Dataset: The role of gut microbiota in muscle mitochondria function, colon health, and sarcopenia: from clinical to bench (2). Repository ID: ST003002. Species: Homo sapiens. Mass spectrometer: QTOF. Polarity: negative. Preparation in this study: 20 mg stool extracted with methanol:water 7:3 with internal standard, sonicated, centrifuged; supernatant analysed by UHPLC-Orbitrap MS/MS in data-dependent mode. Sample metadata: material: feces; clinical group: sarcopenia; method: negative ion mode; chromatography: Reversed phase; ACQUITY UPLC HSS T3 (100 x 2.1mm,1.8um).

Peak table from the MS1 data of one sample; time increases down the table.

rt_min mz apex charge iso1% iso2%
0.21 103.977 3.5e2 - - -
0.29 197.962 3.9e2 - - -
0.31 628.871 3.0e2 - - -
0.68 291.989 1.5e3 - - -
0.68 178.978 1.2e3 - - -
0.68 147.946 4.7e2 - - -
0.68 145.967 3.5e2 - - -
0.69 359.014 1.6e3 1 25 -
0.69 429.120 1.2e3 - - -
0.69 207.968 1.1e3 - - -
0.69 130.943 9.8e2 - - -
0.69 425.039 9.2e2 - - -
0.69 318.052 7.7e2 - - -
0.69 430.123 5.9e2 - - -
0.69 286.003 3.6e2 - - -
0.69 247.982 2.8e2 - - -
0.70 540.990 1.5e3 - - -
0.70 441.013 1.4e3 - - -
0.70 523.015 1.2e3 - - -
0.70 301.977 9.8e2 - - -
0.70 143.991 9.5e2 - - -
0.70 254.997 9.0e2 - - -
0.70 162.940 7.7e2 - - -
0.70 443.013 6.3e2 - - -
0.70 161.010 5.0e2 - - -
0.70 981.016 4.7e2 - - -
0.70 173.961 4.4e2 - - -
0.70 116.973 3.4e2 - - -
0.71 494.955 1.4e3 - - -
0.71 243.075 1.2e3 - - -
0.71 159.965 1.1e3 - - -
0.71 385.086 8.0e2 - - -
0.71 187.009 4.6e2 - - -
0.71 158.990 4.6e2 - - -
0.71 273.094 4.4e2 - - -
0.72 335.156 1.1e3 - - -
0.72 353.102 8.2e2 - - -
0.72 289.140 6.0e2 - - -
0.72 134.961 5.8e2 - - -
0.72 373.113 4.8e2 - - -
0.73 98.957 1.2e3 - - -
0.73 273.037 1.2e3 - - -
0.73 154.062 1.2e3 - - -
0.73 419.063 1.0e3 - - -
0.73 246.049 7.8e2 - - -
0.73 317.145 6.1e2 - - -
0.73 399.118 6.0e2 - - -
0.73 385.048 5.0e2 - - -
0.73 161.093 4.7e2 - - -
0.73 445.070 4.6e2 - - -
0.73 374.907 4.6e2 - - -
0.73 291.119 4.0e2 - - -
0.73 182.013 1.0e3 - - -
0.73 214.019 7.9e2 - - -
0.73 250.093 6.4e2 - - -
0.73 104.036 6.4e2 - - -
0.73 260.124 5.9e2 - - -
0.73 189.088 4.6e2 - - -
0.73 421.065 3.7e2 - - -
0.73 132.947 3.5e2 - - -
0.73 483.182 2.9e2 - - -
0.74 315.038 1.6e3 - - -
0.74 257.034 1.1e3 - - -
0.74 255.018 1.0e3 - - -
0.74 242.034 9.4e2 - - -
0.74 155.002 8.5e2 - - -
0.74 267.073 8.4e2 - - -
0.74 222.992 6.9e2 - - -
0.74 237.062 6.9e2 - - -
0.74 387.058 6.7e2 - - -
0.74 339.095 6.7e2 - - -
0.74 176.057 5.1e2 - - -
0.74 239.077 5.0e2 - - -
0.74 405.069 4.2e2 - - -
0.74 175.072 3.1e2 - - -
0.75 185.021 1.6e3 - - -
0.75 377.085 1.2e3 - - -
0.75 169.018 1.1e3 - - -
0.75 179.002 1.1e3 - - -
0.75 268.013 1.1e3 - - -
0.75 182.997 1.0e3 - - -
0.75 124.007 8.1e2 - - -
0.75 281.977 7.6e2 - - -
0.75 238.982 6.2e2 - - -
0.75 196.029 5.7e2 - - -
0.75 209.066 4.8e2 - - -
0.75 219.050 4.4e2 - - -
0.75 299.043 4.1e2 - - -
0.75 82.961 3.9e2 - - -
0.76 326.013 8.9e2 - - -
0.76 167.002 8.0e2 - - -
0.76 244.015 7.9e2 - - -
0.76 207.008 6.9e2 - - -
0.76 308.098 6.5e2 - - -
0.76 338.066 4.7e2 - - -
0.76 235.045 3.4e2 - - -
0.77 301.026 1.3e3 - - -
0.77 341.108 1.3e3 - - -
0.77 183.033 8.4e2 - - -
0.77 181.071 7.6e2 - - -
0.77 262.075 7.4e2 - - -
0.77 178.072 6.9e2 - - -
0.77 236.992 5.9e2 - - -
0.77 343.993 5.0e2 - - -
0.77 168.029 4.7e2 - - -
0.77 241.038 3.1e2 - - -
0.78 381.005 9.5e2 - - -
0.78 173.013 8.5e2 - - -
0.78 441.014 8.3e2 - - -
0.78 314.980 6.3e2 - - -
0.78 385.086 6.2e2 - - -
0.78 218.040 5.4e2 - - -
0.78 423.990 3.6e2 - - -
0.78 281.062 3.1e2 - - -
0.78 480.016 1.0e3 - - -
0.78 478.981 7.9e2 - - -
0.78 442.058 7.1e2 - - -
0.78 377.157 5.9e2 - - -
0.78 159.033 5.5e2 - - -
0.78 301.141 5.1e2 - - -
0.78 145.063 4.4e2 - - -
0.78 271.130 3.7e2 - - -
0.78 240.071 3.4e2 - - -
0.79 258.083 1.6e3 - - -
0.79 183.126 1.2e3 - - -
0.79 443.106 1.1e3 - - -
0.79 187.009 9.5e2 - - -
0.79 356.060 7.9e2 - - -
0.79 352.945 7.8e2 - - -
0.79 134.036 6.4e2 - - -
0.79 329.031 5.4e2 - - -
0.79 372.079 5.2e2 - - -
0.80 305.135 1.6e3 - - -
0.80 213.088 1.4e3 - - -
0.80 185.093 1.3e3 - - -
0.80 123.056 1.2e3 - - -
0.80 245.114 1.1e3 - - -
0.80 141.067 1.1e3 - - -
0.80 261.109 1.0e3 - - -
0.80 95.062 8.2e2 - - -
0.80 135.057 7.5e2 - - -
0.80 167.083 7.4e2 - - -
0.80 356.087 7.1e2 - - -
0.80 168.077 6.9e2 - - -
0.80 223.139 6.3e2 - - -
0.80 109.041 6.1e2 - - -
0.80 93.046 4.9e2 - - -
0.80 242.114 4.0e2 - - -
0.80 416.108 2.8e2 - - -
0.81 84.046 1.6e3 - - -
0.81 244.166 1.6e3 - - -
0.81 274.140 1.2e3 - - -
0.81 132.067 1.2e3 - - -
0.81 119.035 1.2e3 - - -
0.81 71.014 1.1e3 - - -
0.81 112.052 1.0e3 - - -
0.81 146.083 9.4e2 - - -
0.81 243.098 8.7e2 - - -
0.81 215.104 8.6e2 - - -
0.81 100.041 7.9e2 - - -
0.81 195.079 6.8e2 - - -
0.81 317.141 6.2e2 - - -
0.81 273.107 6.1e2 - - -
0.81 183.078 6.0e2 - - -
0.81 138.057 5.6e2 - - -
0.81 223.109 4.2e2 - - -
0.81 306.120 3.2e2 - - -
0.82 173.094 1.6e3 - - -
0.82 187.109 1.5e3 - - -
0.82 158.046 1.4e3 - - -
0.82 156.067 1.2e3 - - -
0.82 118.051 1.2e3 - - -
0.82 506.198 1.1e3 - - -
0.82 169.062 1.1e3 - - -
0.82 210.088 1.1e3 - - -
0.82 253.092 9.8e2 - - -
0.82 149.046 9.4e2 - - -
0.82 238.083 9.3e2 - - -
0.82 139.051 9.3e2 - - -
0.82 299.135 8.7e2 - - -
0.82 230.113 8.1e2 - - -
0.82 182.047 7.3e2 - - -
0.82 198.078 6.6e2 - - -
0.82 203.103 6.3e2 - - -
0.82 225.098 6.3e2 - - -
0.82 477.179 6.1e2 - - -
0.82 112.041 5.5e2 - - -
0.82 240.097 5.4e2 - - -
0.82 196.073 5.2e2 - - -
0.82 393.149 4.9e2 - - -
0.82 124.041 4.2e2 - - -
0.82 132.030 1.4e3 - - -
0.82 217.119 1.4e3 - - -
0.82 94.030 1.3e3 - - -
0.82 424.146 7.9e2 - - -
0.82 170.094 7.7e2 - - -
0.82 175.061 7.4e2 - - -
0.82 160.062 7.2e2 - - -
0.82 108.046 7.1e2 - - -
0.82 452.140 7.0e2 - - -
0.82 110.958 6.8e2 - - -
0.82 122.025 6.7e2 - - -
0.82 281.087 6.5e2 - - -
0.82 208.072 6.1e2 - - -
0.82 389.166 6.0e2 - - -
0.82 298.103 5.6e2 - - -
0.82 544.184 5.2e2 - - -
0.82 333.129 5.1e2 - - -
0.82 496.170 4.7e2 - - -
0.82 465.172 4.3e2 - - -
0.82 308.098 3.9e2 - - -
0.83 113.025 1.6e3 - - -
0.83 485.149 1.5e3 1 28 -
0.83 87.009 1.2e3 - - -
0.83 647.201 1.1e3 1 32 -
0.83 545.171 1.1e3 - - -
0.83 259.083 1.1e3 - - -
0.83 316.113 9.0e2 - - -
0.83 176.056 8.4e2 - - -
0.83 190.071 8.2e2 - - -
0.83 262.092 7.5e2 - - -
0.83 437.091 7.5e2 - - -
0.83 314.136 7.1e2 - - -
0.83 456.171 6.9e2 - - -
0.83 356.146 6.8e2 - - -
0.83 470.151 6.1e2 - - -
0.83 363.095 5.9e2 - - -
0.83 239.023 5.6e2 - - -
0.83 688.229 5.6e2 - - -
0.83 365.069 5.4e2 - - -
0.83 415.143 4.9e2 - - -
0.83 265.091 4.8e2 - - -
0.83 809.255 4.7e2 - - -
0.83 73.030 3.7e2 - - -
0.83 524.163 3.6e2 - - -
0.83 278.089 3.5e2 - - -
0.83 380.121 3.4e2 - - -
0.83 139.006 3.1e2 - - -
0.84 187.056 1.5e3 - - -
0.84 115.004 1.4e3 - - -
0.84 85.030 1.4e3 - - -
0.84 263.077 1.3e3 - - -
0.84 193.072 1.2e3 - - -
0.84 218.067 1.2e3 - - -
0.84 249.060 1.1e3 - - -
0.84 459.171 1.1e3 - - -
0.84 321.081 1.1e3 - - -
0.84 219.051 1.0e3 - - -
0.84 399.150 9.9e2 - - -
0.84 213.041 9.5e2 - - -
0.84 216.052 9.0e2 - - -
0.84 339.093 8.6e2 - - -
0.84 242.071 8.4e2 - - -
0.84 173.046 8.1e2 - - -
0.84 187.071 7.7e2 - - -
0.84 361.114 7.6e2 - - -
0.84 629.192 7.1e2 - - -
0.84 395.119 6.5e2 - - -
0.84 220.029 6.3e2 - - -
0.84 413.128 6.2e2 - - -
0.84 103.040 5.9e2 - - -
0.84 248.077 5.8e2 - - -
0.84 289.095 5.8e2 - - -
0.84 327.083 5.7e2 - - -
0.84 226.081 5.5e2 - - -
0.84 309.081 5.4e2 - - -
0.84 295.102 5.3e2 - - -
0.84 377.106 5.2e2 - - -
0.84 279.070 5.2e2 - - -
0.84 137.036 5.0e2 - - -
0.84 419.126 4.9e2 - - -
0.84 365.107 4.8e2 - - -
0.84 155.004 4.7e2 - - -
0.84 99.009 4.6e2 - - -
0.84 338.064 4.6e2 - - -
0.84 302.089 4.4e2 - - -
0.84 466.160 4.4e2 - - -
0.84 87.046 4.1e2 - - -
0.84 336.089 3.4e2 - - -
0.84 421.139 3.2e2 - - -
0.85 163.007 1.6e3 - - -
0.85 147.030 1.6e3 - - -
0.85 275.077 1.5e3 - - -
0.85 213.008 1.5e3 - - -
0.85 255.018 1.5e3 - - -
0.85 300.119 1.5e3 - - -
0.85 508.171 1.4e3 - - -
0.85 243.016 1.4e3 - - -
0.85 495.182 1.3e3 - - -
0.85 211.028 1.3e3 - - -
0.85 216.088 1.3e3 - - -
0.85 449.128 1.3e3 - - -
0.85 97.030 1.2e3 - - -
0.85 259.012 1.2e3 - - -
0.85 293.087 1.2e3 - - -
0.85 611.181 1.1e3 - - -
0.85 333.083 1.1e3 - - -
0.85 261.061 1.0e3 - - -
0.85 205.072 1.0e3 - - -
0.85 277.092 9.4e2 - - -
0.85 167.002 9.0e2 - - -
0.85 189.040 8.4e2 - - -
0.85 235.082 8.2e2 - - -
0.85 82.961 7.7e2 - - -
0.85 125.060 7.4e2 - - -
0.85 243.060 7.4e2 - - -
0.85 131.035 7.4e2 - - -
0.85 513.092 7.3e2 - - -
0.85 303.071 7.3e2 - - -
0.85 521.128 7.2e2 - - -
0.85 693.153 7.2e2 - - -
0.85 129.020 7.1e2 - - -
0.85 407.121 7.1e2 - - -
0.85 163.061 6.9e2 - - -
0.85 289.140 6.7e2 - - -
0.85 236.024 6.7e2 - - -
0.85 290.045 6.5e2 - - -
0.85 227.065 6.5e2 - - -
0.85 271.057 6.4e2 - - -
0.85 155.036 6.4e2 - - -
0.85 232.083 6.3e2 - - -
0.85 393.102 6.2e2 - - -
0.85 115.040 6.2e2 - - -
0.85 307.102 6.1e2 - - -
0.85 379.123 6.0e2 - - -
0.85 247.081 5.9e2 - - -
0.85 602.227 5.8e2 - - -
0.85 335.095 5.3e2 - - -
0.85 185.022 5.3e2 - - -
0.85 225.045 5.3e2 - - -
0.85 514.177 5.2e2 - - -
0.85 490.163 5.0e2 - - -
0.85 405.150 4.8e2 - - -
0.85 258.065 4.8e2 - - -
0.85 221.013 4.8e2 - - -
0.85 510.180 4.7e2 - - -
0.85 773.233 4.6e2 - - -
0.85 421.076 4.6e2 - - -
0.85 335.059 4.5e2 - - -
0.85 353.105 4.4e2 - - -
0.85 453.127 4.3e2 - - -
0.85 211.071 4.3e2 - - -
0.85 670.224 4.2e2 - - -
0.85 683.181 4.2e2 - - -
0.85 253.039 4.0e2 - - -
0.85 495.135 4.0e2 - - -
0.85 457.153 4.0e2 - - -
0.85 494.153 3.8e2 - - -
0.85 299.043 3.8e2 - - -
0.85 139.040 3.5e2 - - -
0.85 523.128 3.4e2 - - -
0.86 245.068 1.3e3 - - -
0.86 100.077 1.3e3 - - -
0.86 203.056 1.2e3 - - -
0.86 261.007 1.2e3 - - -
0.86 237.008 1.1e3 - - -
0.86 170.046 1.1e3 - - -
0.86 228.098 1.1e3 - - -
0.86 257.069 1.1e3 - - -
0.86 185.046 1.1e3 - - -
0.86 159.030 1.0e3 - - -
0.86 143.045 8.1e2 - - -
0.86 268.014 7.8e2 - - -
0.86 271.083 7.2e2 - - -
0.86 437.129 7.0e2 - - -
0.86 182.996 6.8e2 - - -
0.86 143.035 6.7e2 - - -
0.86 246.061 6.2e2 - - -
0.86 289.053 6.0e2 - - -
0.86 341.098 5.8e2 - - -
0.86 319.065 5.8e2 - - -
0.86 237.044 5.4e2 - - -
0.86 117.020 5.4e2 - - -
0.86 126.057 5.4e2 - - -
0.86 277.001 5.2e2 - - -
0.86 69.035 5.1e2 - - -
0.86 512.159 4.9e2 - - -
0.86 127.040 4.8e2 - - -
0.86 367.071 4.6e2 - - -
0.86 239.061 4.1e2 - - -
0.86 250.039 4.1e2 - - -
0.86 284.124 3.9e2 - - -
0.86 284.045 3.7e2 - - -
0.86 83.014 3.3e2 - - -
0.86 180.982 3.3e2 - - -
0.87 247.040 1.3e3 - - -
0.87 248.023 1.1e3 - - -
0.87 195.033 1.1e3 - - -
0.87 435.126 9.6e2 - - -
0.87 287.053 9.5e2 - - -
0.87 311.089 9.3e2 - - -
0.87 269.033 7.8e2 - - -
0.87 245.013 7.4e2 - - -
0.87 249.007 7.4e2 - - -
0.87 503.114 7.4e2 - - -
0.87 142.051 7.3e2 - - -
0.87 171.030 6.4e2 - - -
0.87 343.064 6.2e2 - - -
0.87 209.012 6.2e2 - - -
0.87 593.171 5.7e2 - - -
